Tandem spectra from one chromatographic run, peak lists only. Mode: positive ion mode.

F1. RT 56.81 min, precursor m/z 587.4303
149.0233 [4], 157.1223 [10], 175.1329 [22], 227.2005 [13], 228.2039 [7], 233.1749 [7], 239.1065 [100], 240.1100 [18], 241.1226 [11], 283.2632 [7], 299.2572 [4], 301.1412 [3], 313.2735 [6], 413.2667 [10]

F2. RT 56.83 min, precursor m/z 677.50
149.0233 [15], 157.1224 [26], 173.1328 [8], 175.1330 [66], 176.1359 [8], 177.1639 [9], 233.1747 [28], 423.1717 [36], 479.2340 [16], 493.2528 [11], 549.3127 [100], 550.3166 [36], 605.3754 [74], 606.3791 [31]

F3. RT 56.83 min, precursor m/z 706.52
205.1949 [11], 233.1745 [47], 282.2789 [11], 291.2157 [11], 297.2569 [25], 298.2602 [10], 299.2582 [12], 316.3205 [9], 363.2878 [16], 367.2693 [9], 563.5032 [91], 564.5071 [44], 565.5181 [100], 566.5209 [42]

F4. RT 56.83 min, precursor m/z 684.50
175.1327 [8], 177.1638 [100], 178.1671 [19], 189.1638 [44], 259.2419 [88], 260.2452 [25], 269.2261 [8], 359.0275 [10], 361.2735 [76], 362.2768 [28], 446.3838 [81], 447.3874 [24], 460.4004 [55], 461.4035 [17]

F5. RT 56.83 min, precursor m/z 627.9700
149.0232 [41], 157.1224 [26], 175.1329 [56], 227.2005 [100], 228.2039 [12], 233.1743 [18], 266.2476 [19], 277.2162 [8], 280.2631 [24], 294.2791 [40], 295.2826 [10], 355.0686 [6], 413.2666 [6], 515.3651 [7]

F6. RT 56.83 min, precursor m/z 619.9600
134.0727 [4], 135.0805 [13], 149.0234 [7], 157.1224 [16], 175.1330 [37], 233.1741 [12], 239.1065 [100], 240.1099 [19], 241.1224 [14], 281.1533 [10], 295.1689 [15], 296.1746 [7], 447.2919 [3], 505.3337 [4]

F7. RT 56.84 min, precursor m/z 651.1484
135.1169 [14], 149.0235 [19], 157.1223 [48], 159.1378 [9], 175.1330 [100], 176.1362 [13], 177.1641 [15], 233.1744 [46], 259.2420 [9], 260.2444 [14], 291.2159 [8], 294.2794 [9], 367.2679 [7], 649.5091 [17]

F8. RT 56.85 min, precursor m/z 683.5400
177.1638 [100], 178.1671 [16], 189.1637 [43], 259.2419 [86], 260.2454 [23], 269.2265 [7], 361.2734 [82], 362.2764 [24], 446.3836 [49], 447.3872 [11], 460.4001 [31], 496.2698 [12], 552.3298 [9], 647.5040 [8]

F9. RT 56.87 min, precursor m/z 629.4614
175.1329 [95], 176.1367 [9], 177.1630 [8], 227.2003 [100], 228.2038 [20], 233.1745 [48], 285.2422 [34], 291.2156 [10], 294.2784 [9], 295.2825 [8], 309.2276 [7], 389.2495 [7], 413.2662 [20], 515.3639 [10]

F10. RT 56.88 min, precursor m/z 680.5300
173.1326 [31], 177.1638 [100], 189.1638 [44], 259.2419 [94], 261.2574 [11], 361.2735 [91], 363.2890 [15], 439.2036 [13], 495.2658 [73], 496.2695 [26], 551.3288 [49], 552.3320 [19], 607.3904 [19], 647.5026 [11]

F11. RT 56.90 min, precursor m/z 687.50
233.1748 [5], 239.1089 [3], 359.0284 [4], 360.0282 [3], 361.2738 [9], 362.2769 [3], 446.3838 [7], 447.3872 [9], 460.4005 [5], 461.4034 [6], 684.6129 [3], 685.4487 [17], 685.6172 [17], 687.4965 [100]

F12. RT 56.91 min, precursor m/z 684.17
175.1332 [10], 177.1638 [100], 178.1671 [18], 189.1637 [47], 259.2419 [88], 260.2452 [24], 269.2263 [7], 361.2734 [76], 362.2765 [27], 363.2849 [7], 446.3838 [40], 447.3878 [11], 460.4004 [27], 461.4055 [9]

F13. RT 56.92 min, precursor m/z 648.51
135.1169 [55], 157.1224 [12], 175.1330 [21], 177.1637 [25], 239.1064 [27], 240.1103 [15], 259.2418 [100], 260.2451 [22], 269.2258 [16], 361.2735 [43], 362.2756 [13], 389.2685 [57], 390.2716 [21], 648.5051 [41]

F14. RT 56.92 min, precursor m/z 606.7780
133.0860 [3], 149.0234 [3], 157.1224 [12], 175.1330 [26], 233.1746 [8], 239.1067 [100], 240.1099 [32], 241.1229 [12], 242.1253 [5], 253.0351 [4], 294.2786 [4], 313.2742 [3], 439.1495 [6], 495.2098 [7]

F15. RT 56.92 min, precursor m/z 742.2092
157.1224 [25], 175.1331 [50], 177.1639 [14], 184.0734 [100], 225.0428 [13], 233.1741 [20], 259.2422 [15], 285.0092 [13], 297.2574 [24], 299.0615 [50], 300.0623 [15], 359.0283 [23], 363.2888 [19], 413.2661 [29]

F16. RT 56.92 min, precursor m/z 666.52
177.1638 [22], 189.1639 [10], 259.2419 [80], 260.2453 [19], 269.2262 [10], 361.2734 [100], 362.2768 [30], 363.2847 [9], 495.2654 [9], 496.2690 [26], 551.3284 [10], 552.3319 [42], 553.3350 [13], 608.3948 [13]

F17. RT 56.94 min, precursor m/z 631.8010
149.0234 [21], 157.1224 [42], 175.1330 [100], 176.1365 [10], 227.2002 [12], 228.2042 [10], 233.1747 [38], 239.1070 [14], 285.2423 [15], 389.2507 [11], 413.2663 [21], 447.2940 [13], 505.3336 [13], 621.4169 [11]

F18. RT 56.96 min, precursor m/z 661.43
173.1325 [7], 175.1328 [3], 239.1065 [33], 240.1098 [6], 281.1532 [5], 295.1689 [4], 363.2897 [3], 423.1715 [5], 439.2029 [16], 495.2657 [64], 549.3134 [6], 550.3176 [2], 551.3284 [100], 607.3911 [36]

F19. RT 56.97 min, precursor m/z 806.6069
57.0344 [3], 59.0500 [19], 60.0816 [3], 86.0971 [15], 87.0446 [3], 115.0757 [2], 117.0914 [3], 125.0001 [6], 184.0735 [100], 185.0771 [5]

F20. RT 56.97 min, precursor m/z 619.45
134.0727 [4], 135.0806 [13], 157.1224 [7], 175.1330 [16], 179.1068 [3], 211.1121 [4], 233.1742 [6], 239.1066 [100], 240.1100 [17], 241.1223 [13], 281.1532 [11], 282.1559 [3], 295.1690 [16], 296.1743 [6]

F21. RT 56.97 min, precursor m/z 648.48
135.1168 [53], 157.1224 [13], 175.1330 [25], 177.1638 [28], 189.1640 [15], 239.1065 [38], 240.1100 [17], 259.2418 [100], 260.2452 [23], 269.2260 [20], 361.2732 [50], 362.2771 [11], 389.2684 [59], 390.2717 [16]

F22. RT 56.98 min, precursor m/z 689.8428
149.0234 [91], 150.0266 [10], 157.1224 [35], 167.0340 [12], 175.1330 [86], 177.1638 [11], 184.0736 [11], 233.1747 [33], 239.1066 [19], 361.2736 [24], 362.2767 [11], 413.2662 [19], 551.5041 [24], 687.4968 [100]

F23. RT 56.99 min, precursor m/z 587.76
175.1330 [4], 239.1065 [100], 240.1098 [19], 241.1224 [11], 308.2161 [2]

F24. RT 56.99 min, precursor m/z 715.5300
149.0234 [97], 157.1224 [37], 168.0785 [47], 175.1330 [100], 227.2006 [73], 233.1746 [49], 236.1492 [32], 488.3940 [29], 489.3978 [54], 505.3336 [24], 575.5034 [34], 621.4174 [23], 679.4605 [25], 713.6160 [88]

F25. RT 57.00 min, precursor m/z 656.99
149.0233 [10], 157.1223 [44], 159.1378 [10], 175.1329 [100], 176.1361 [11], 227.2004 [54], 228.2036 [8], 233.1746 [46], 311.2586 [23], 413.2642 [9], 447.2915 [11], 505.3335 [9], 563.3811 [12], 621.4169 [9]

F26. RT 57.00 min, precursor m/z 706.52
149.0233 [9], 157.1223 [16], 173.1327 [5], 175.1330 [35], 184.0734 [100], 185.0763 [5], 233.1744 [14], 297.2570 [9], 299.2591 [11], 363.2884 [5], 563.5043 [22], 564.5090 [14], 565.5184 [22], 566.5197 [10]

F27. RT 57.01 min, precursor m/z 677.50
149.0234 [29], 157.1224 [45], 175.1330 [100], 233.1748 [43], 239.1076 [14], 259.2424 [14], 288.2895 [19], 423.1723 [41], 505.3335 [14], 549.3130 [95], 550.3158 [32], 605.3755 [80], 606.3790 [25], 621.4187 [16]

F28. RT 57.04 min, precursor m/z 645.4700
135.1168 [20], 149.0236 [4], 157.1224 [5], 175.1331 [11], 177.1635 [10], 189.1642 [5], 239.1064 [100], 240.1097 [17], 241.1222 [34], 242.1254 [6], 259.2418 [41], 269.2257 [6], 361.2734 [22], 389.2687 [28]

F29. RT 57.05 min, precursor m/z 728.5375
157.1222 [22], 168.0782 [14], 175.1329 [61], 233.1745 [29], 236.1490 [69], 456.3678 [27], 470.3835 [37], 471.3868 [18], 474.3784 [58], 475.3819 [27], 488.3939 [100], 489.3975 [48], 550.5551 [26], 726.6235 [95]

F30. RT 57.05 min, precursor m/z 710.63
157.1222 [4], 175.1328 [9], 233.1744 [5], 236.1490 [7], 442.3515 [3], 446.3834 [6], 456.3680 [3], 460.3993 [7], 470.3836 [4], 472.3995 [100], 473.4027 [31], 474.4046 [5], 488.3939 [12], 710.6293 [59]

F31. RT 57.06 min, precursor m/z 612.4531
149.0233 [19], 157.1222 [46], 175.1331 [100], 227.2006 [80], 233.1746 [40], 239.0945 [16], 285.0093 [44], 286.0094 [14], 299.0619 [21], 313.2734 [12], 355.0704 [34], 356.0709 [16], 447.2951 [13], 505.3345 [14]

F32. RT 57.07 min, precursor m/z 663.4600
177.1638 [16], 189.1639 [8], 239.1066 [41], 240.1101 [10], 259.2419 [57], 269.2260 [8], 361.2734 [86], 439.2029 [24], 495.2659 [79], 496.2693 [28], 551.3287 [100], 552.3322 [42], 607.3911 [31], 608.3947 [15]

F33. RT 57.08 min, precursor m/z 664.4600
177.1638 [19], 239.1066 [13], 259.2419 [67], 260.2452 [11], 269.2264 [10], 361.2734 [100], 362.2769 [19], 439.2030 [19], 495.2657 [61], 496.2689 [24], 551.3286 [73], 552.3318 [32], 607.3917 [23], 608.3945 [12]

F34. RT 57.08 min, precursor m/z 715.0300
149.0234 [100], 157.1223 [43], 168.0784 [25], 175.1330 [91], 191.1431 [29], 227.2004 [66], 233.1747 [44], 236.1492 [35], 460.4083 [36], 474.4048 [29], 488.3941 [39], 489.3983 [21], 575.5035 [32], 712.6250 [79]

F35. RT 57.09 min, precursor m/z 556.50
117.0912 [5], 123.1170 [9], 137.1324 [6], 149.0233 [4], 151.1483 [4], 243.2313 [6], 285.2421 [8], 299.2577 [100], 300.2612 [7], 313.2732 [37], 314.2764 [7], 523.4718 [26], 537.4854 [6], 538.4886 [3]

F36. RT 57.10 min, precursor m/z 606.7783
133.0862 [3], 149.0233 [2], 157.1223 [9], 175.1330 [19], 225.0428 [3], 233.1745 [8], 239.1067 [100], 240.1099 [41], 241.1225 [10], 242.1259 [5], 285.2428 [3], 313.2748 [3], 325.2739 [3], 495.2155 [2]

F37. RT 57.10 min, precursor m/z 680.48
163.1479 [6], 177.1637 [92], 189.1636 [40], 259.2417 [100], 269.2257 [8], 361.2731 [100], 439.2029 [10], 495.2653 [56], 496.2687 [20], 551.3279 [36], 552.3311 [14], 607.3907 [13], 608.3929 [5], 647.5019 [10]

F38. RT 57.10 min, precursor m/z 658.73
149.0228 [10], 157.1222 [40], 175.1329 [100], 176.1362 [11], 227.1999 [25], 233.1746 [41], 239.1063 [58], 291.2163 [11], 299.2575 [11], 389.2502 [11], 447.2905 [20], 505.3338 [16], 563.3754 [17], 621.4180 [16]

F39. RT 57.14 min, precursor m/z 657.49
149.0235 [11], 157.1223 [45], 159.1379 [10], 175.1329 [100], 176.1363 [10], 227.2003 [43], 233.1746 [41], 291.2160 [10], 341.3038 [9], 389.2510 [9], 447.2937 [13], 505.3328 [13], 563.3763 [13], 621.4163 [14]

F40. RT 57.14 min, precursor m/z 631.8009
149.0233 [30], 157.1224 [40], 175.1329 [100], 176.1364 [11], 177.1636 [11], 227.2006 [10], 233.1744 [42], 239.1065 [15], 285.2428 [10], 313.2729 [14], 389.2508 [10], 413.2656 [15], 447.2916 [12], 505.3366 [10]

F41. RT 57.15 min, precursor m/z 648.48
135.1169 [58], 149.0233 [11], 175.1332 [26], 177.1637 [30], 239.1063 [32], 240.1103 [19], 241.1225 [11], 259.2419 [100], 260.2451 [21], 269.2261 [17], 361.2741 [38], 362.2762 [12], 389.2687 [49], 390.2720 [19]

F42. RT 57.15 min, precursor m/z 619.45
134.0729 [5], 135.0806 [13], 157.1223 [8], 175.1330 [18], 179.1066 [3], 211.1119 [4], 233.1742 [7], 239.1065 [100], 240.1099 [17], 241.1224 [15], 279.1767 [3], 281.1529 [11], 295.1689 [15], 296.1741 [7]

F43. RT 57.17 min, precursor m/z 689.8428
149.0234 [86], 157.1224 [35], 167.0340 [13], 175.1330 [87], 184.0734 [18], 233.1746 [40], 239.1068 [19], 301.1417 [11], 361.2737 [23], 362.2771 [12], 413.2662 [22], 505.3347 [12], 551.5035 [22], 687.4961 [100]

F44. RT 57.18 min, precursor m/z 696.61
149.0234 [8], 157.1223 [4], 162.1126 [4], 175.1330 [9], 233.1748 [4], 413.2663 [7], 446.3838 [100], 447.3871 [27], 458.3838 [8], 460.3999 [97], 472.3994 [33], 473.4031 [11], 474.4203 [5], 696.6137 [64]

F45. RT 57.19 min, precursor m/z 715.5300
149.0234 [100], 157.1224 [31], 168.0784 [21], 175.1330 [73], 191.1430 [69], 227.2005 [59], 233.1747 [30], 236.1492 [20], 255.2318 [29], 309.2790 [21], 460.4037 [18], 461.4073 [20], 575.5024 [22], 713.6270 [52]

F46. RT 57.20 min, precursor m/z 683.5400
175.1330 [8], 177.1638 [100], 178.1671 [16], 189.1638 [41], 259.2419 [91], 260.2453 [21], 269.2267 [9], 361.2733 [90], 362.2768 [27], 363.2867 [10], 446.3834 [14], 460.4001 [30], 496.2695 [15], 552.3323 [8]

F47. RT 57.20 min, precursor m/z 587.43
123.1170 [2], 137.1326 [2], 157.1225 [3], 175.1331 [7], 233.1747 [2], 239.1066 [100], 240.1098 [17], 241.1228 [11], 257.2477 [2], 313.2735 [48], 314.2769 [12], 413.2645 [2], 551.5032 [9], 552.5070 [4]

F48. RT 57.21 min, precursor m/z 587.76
123.1171 [3], 157.1225 [2], 175.1330 [7], 239.1065 [100], 240.1099 [18], 241.1224 [11], 257.2471 [3], 299.2574 [3], 313.2734 [66], 314.2767 [16], 315.2795 [2], 413.2656 [3], 551.5038 [10], 552.5078 [5]

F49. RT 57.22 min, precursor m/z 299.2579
57.0343 [32], 57.0707 [100], 67.0550 [22], 69.0706 [57], 71.0863 [86], 81.0705 [47], 83.0862 [56], 85.1017 [55], 89.0603 [76], 95.0861 [74], 97.1017 [42], 109.1016 [34], 133.0862 [26], 299.2585 [23]

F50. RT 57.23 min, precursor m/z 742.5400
157.1225 [9], 175.1329 [21], 184.0734 [51], 233.1742 [10], 247.2419 [8], 265.2524 [24], 297.2571 [8], 299.0614 [17], 308.2950 [10], 339.2891 [8], 413.2661 [12], 562.5560 [18], 563.5599 [7], 603.5345 [100]

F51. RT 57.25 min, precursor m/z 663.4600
175.1330 [9], 177.1637 [22], 189.1635 [10], 239.1063 [28], 240.1098 [7], 259.2417 [65], 269.2263 [10], 361.2731 [100], 439.2026 [22], 495.2655 [54], 496.2685 [21], 551.3281 [27], 552.3317 [11], 647.5034 [9]

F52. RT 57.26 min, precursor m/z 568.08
123.1170 [9], 137.1324 [5], 175.1331 [7], 227.2004 [8], 257.2470 [6], 266.2836 [4], 278.2841 [36], 279.2875 [10], 299.2580 [12], 311.2578 [7], 313.2734 [100], 314.2768 [15], 535.4728 [8], 551.5034 [12]

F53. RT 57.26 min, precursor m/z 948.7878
69.0706 [3], 71.0863 [13], 81.0705 [3], 83.0861 [3], 95.0860 [4], 97.1016 [2], 109.1015 [3], 135.1169 [3], 149.0233 [100], 150.0266 [8], 167.0338 [13], 177.1638 [3], 259.2419 [2], 299.2578 [7]

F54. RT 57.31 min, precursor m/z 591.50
133.0860 [12], 149.0233 [20], 157.1222 [51], 175.1328 [93], 233.1745 [34], 239.1047 [12], 285.0094 [56], 299.0616 [21], 310.3098 [26], 313.2728 [31], 314.2769 [14], 355.0686 [29], 413.2654 [13], 591.4953 [100]

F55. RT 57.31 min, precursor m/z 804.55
171.0052 [3], 175.1330 [4], 184.0733 [37], 189.0157 [5], 223.0636 [3], 225.0425 [2], 301.1407 [31], 302.1439 [6], 413.2659 [100], 414.2690 [33], 415.2724 [5], 687.4961 [3]

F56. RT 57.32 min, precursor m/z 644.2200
149.0231 [13], 157.1223 [23], 175.1329 [55], 176.1363 [6], 177.1637 [8], 233.1745 [19], 239.1065 [100], 240.1100 [12], 241.1221 [30], 299.2572 [7], 313.2737 [6], 413.2652 [7], 563.3760 [6], 621.4187 [6]

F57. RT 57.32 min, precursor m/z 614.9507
175.1329 [100], 176.1363 [13], 227.2000 [43], 228.2036 [10], 233.1745 [43], 299.2583 [21], 311.2577 [9], 313.2736 [47], 314.2759 [9], 413.2655 [16], 447.2925 [9], 505.3316 [10], 537.4879 [10], 563.3750 [9]

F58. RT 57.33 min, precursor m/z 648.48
135.1168 [57], 149.0235 [11], 149.1325 [12], 175.1329 [22], 177.1635 [29], 189.1633 [14], 259.2418 [100], 260.2452 [25], 269.2262 [21], 361.2732 [44], 362.2757 [10], 389.2682 [56], 390.2725 [17], 391.2816 [14]

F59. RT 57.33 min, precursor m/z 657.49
149.0233 [10], 157.1223 [49], 159.1379 [12], 175.1329 [100], 176.1362 [12], 227.2004 [42], 233.1748 [41], 299.2580 [9], 313.2740 [9], 389.2498 [11], 447.2920 [17], 505.3327 [17], 563.3761 [12], 621.4175 [15]

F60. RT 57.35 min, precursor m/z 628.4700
149.0233 [41], 157.1223 [26], 175.1330 [56], 225.0426 [16], 227.2005 [100], 228.2033 [14], 233.1745 [21], 239.0936 [15], 266.2477 [41], 267.2507 [12], 280.2630 [56], 281.2668 [18], 294.2788 [44], 313.2733 [15]

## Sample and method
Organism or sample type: Entotheonella (enriched from Theonella swinhoei)
Mass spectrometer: Q Exactive
Preparation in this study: Whole sponge extracts and extracts of Entotheonella-enriched cell fractions from differential centrifugation; UPLC-MS/MS or nanoLC-MS/MS on a Q Exactive.
Study: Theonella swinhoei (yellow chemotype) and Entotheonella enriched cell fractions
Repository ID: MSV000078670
